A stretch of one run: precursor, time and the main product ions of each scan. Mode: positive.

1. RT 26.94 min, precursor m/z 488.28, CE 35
479.65 5
471.30 19
470.32 100
453.33 8
395.46 4
394.76 11
359.24 42
229.12 10
175.07 16
158.08 4

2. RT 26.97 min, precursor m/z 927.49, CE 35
910.58 100
909.69 39
892.49 25
637.13 14
634.31 14
569.21 30
541.24 12
406.26 19
359.29 33
293.04 18

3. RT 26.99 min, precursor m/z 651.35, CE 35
634.35 69
633.27 25
617.40 9
616.43 20
615.44 10
406.09 12
359.30 100
342.12 17
293.11 35
265.18 13

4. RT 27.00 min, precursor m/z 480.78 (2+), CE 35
686.59 9
685.55 100
571.49 15
500.38 17
472.31 29
463.35 15
387.36 14
276.11 28
274.25 9
258.97 11

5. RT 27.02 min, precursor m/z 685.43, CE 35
668.52 100
667.63 23
651.46 4
650.54 6
511.32 4
483.41 6
412.20 12
370.37 10
299.09 33
281.23 4

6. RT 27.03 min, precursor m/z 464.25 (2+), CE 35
651.43 100
488.32 10
455.18 8
359.32 4
277.03 21
249.11 27

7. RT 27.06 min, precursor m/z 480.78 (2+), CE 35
686.55 13
685.52 100
571.51 14
500.34 19
472.20 28
463.44 19
461.17 8
387.30 13
276.13 26
259.14 10

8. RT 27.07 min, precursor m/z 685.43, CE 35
668.54 100
667.70 26
651.43 4
650.42 7
483.31 8
412.18 13
395.19 4
370.31 10
299.09 32
281.10 5

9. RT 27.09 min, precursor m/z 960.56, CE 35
943.78 100
942.81 74
926.66 23
925.58 52
769.27 16
670.39 18
668.42 22
642.48 18
574.32 16
529.30 19

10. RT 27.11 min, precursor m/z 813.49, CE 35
796.60 95
795.59 100
778.57 7
767.03 4
735.52 4
621.44 4
522.46 4
410.22 4

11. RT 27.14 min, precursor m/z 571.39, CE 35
562.45 21
554.44 100
553.53 79
536.34 36
370.21 56
369.02 21
298.03 43
257.07 31
185.08 23
175.08 47

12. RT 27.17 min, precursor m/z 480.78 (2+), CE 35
686.54 10
685.49 100
571.43 14
500.48 18
472.35 30
463.46 20
387.26 15
276.10 27
274.16 8
259.07 10

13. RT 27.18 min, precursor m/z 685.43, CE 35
668.50 100
667.66 22
650.46 8
511.34 5
483.41 7
412.17 14
395.22 5
370.28 11
299.23 31
281.13 5

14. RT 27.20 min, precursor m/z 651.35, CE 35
634.38 69
633.41 22
621.75 11
617.44 11
616.41 24
406.03 12
359.34 100
342.26 14
293.07 35
265.05 11

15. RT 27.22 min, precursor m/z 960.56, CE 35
943.60 100
942.65 50
926.60 21
925.65 40
769.48 15
668.46 25
571.39 17
529.46 15
461.24 15
299.24 14

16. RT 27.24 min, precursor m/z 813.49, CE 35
796.56 100
795.61 95
794.99 13
787.70 6
779.54 5
778.42 8
767.13 12
735.44 6
734.44 8
410.10 5

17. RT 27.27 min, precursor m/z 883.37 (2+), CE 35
1284.63 51
1170.69 33
1113.67 33
1056.54 32
912.53 50
865.45 66
766.45 56
765.39 100
708.46 30
637.37 91

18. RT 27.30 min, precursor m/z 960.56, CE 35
943.61 100
942.71 87
941.77 23
926.63 31
925.67 59
769.31 18
668.43 25
642.42 17
571.42 17
410.09 16

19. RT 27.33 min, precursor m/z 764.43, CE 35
747.49 100
746.50 48
729.57 26
477.26 18
406.18 57
359.27 69
358.24 20
357.25 100
277.16 28
249.09 20

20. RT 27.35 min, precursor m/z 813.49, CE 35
796.58 100
795.59 97
794.56 7
787.90 10
778.48 8
767.27 8
766.67 6
735.38 6
734.35 13
621.40 5

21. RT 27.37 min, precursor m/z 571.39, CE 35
562.15 26
554.37 100
553.38 69
552.68 24
536.46 28
370.25 44
298.21 31
257.06 29
185.08 23
175.13 38

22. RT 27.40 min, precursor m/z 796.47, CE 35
784.67 8
779.53 89
778.47 100
668.41 17
571.49 15
523.13 45
410.10 80
382.02 23
370.32 11
297.26 24

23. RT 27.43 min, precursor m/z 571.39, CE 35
562.58 39
554.43 100
553.40 95
536.40 41
370.33 48
298.14 33
257.15 22
253.03 23
185.12 17
175.07 41

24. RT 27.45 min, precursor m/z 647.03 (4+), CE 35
890.69 20
783.94 100
777.74 13
746.51 26
637.23 18
629.34 29
628.33 34
622.57 16
617.89 22
394.82 21

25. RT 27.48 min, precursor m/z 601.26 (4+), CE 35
768.36 19
767.66 6
713.82 100
707.82 91
707.16 8
702.00 8
670.57 11
592.37 11
583.31 6
237.06 13

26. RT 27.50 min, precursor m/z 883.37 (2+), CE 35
1284.64 42
1170.63 38
912.48 40
866.17 29
865.27 76
766.54 59
765.40 100
757.56 29
722.99 35
637.38 92

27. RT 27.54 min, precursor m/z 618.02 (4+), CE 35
841.63 42
833.09 27
832.38 29
745.91 29
745.29 100
708.05 29
668.63 20
593.62 39
589.19 28
394.82 60

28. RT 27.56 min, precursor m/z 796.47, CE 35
784.95 15
779.47 100
778.50 81
668.65 15
571.47 19
523.12 69
410.04 97
382.14 31
370.32 14
297.05 28

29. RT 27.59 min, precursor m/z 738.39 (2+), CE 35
1228.64 57
1100.54 65
1086.66 67
958.50 52
888.42 44
830.51 83
720.72 100
716.50 60
489.37 84
376.19 45

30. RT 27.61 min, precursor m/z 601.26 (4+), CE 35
768.54 7
767.91 14
713.71 87
707.76 100
701.93 8
671.21 6
670.50 9
592.34 10
583.60 10
237.10 12

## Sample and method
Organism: Homo sapiens
MS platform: Thermo LTQ XL
Study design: In-gel proteomic characterization of pooled exercise-induced sweat to deepen coverage of the sweat protein content. Pooled sweat was separated on two SDS-PAGE gels with different loading (peptide-based vs protein-based), and gel slices were analysed.
Method: gel loaded with 2ug_Protein
Fraction: gel slice C
Treatment: exercise on treadmill
Material: sweat
Sample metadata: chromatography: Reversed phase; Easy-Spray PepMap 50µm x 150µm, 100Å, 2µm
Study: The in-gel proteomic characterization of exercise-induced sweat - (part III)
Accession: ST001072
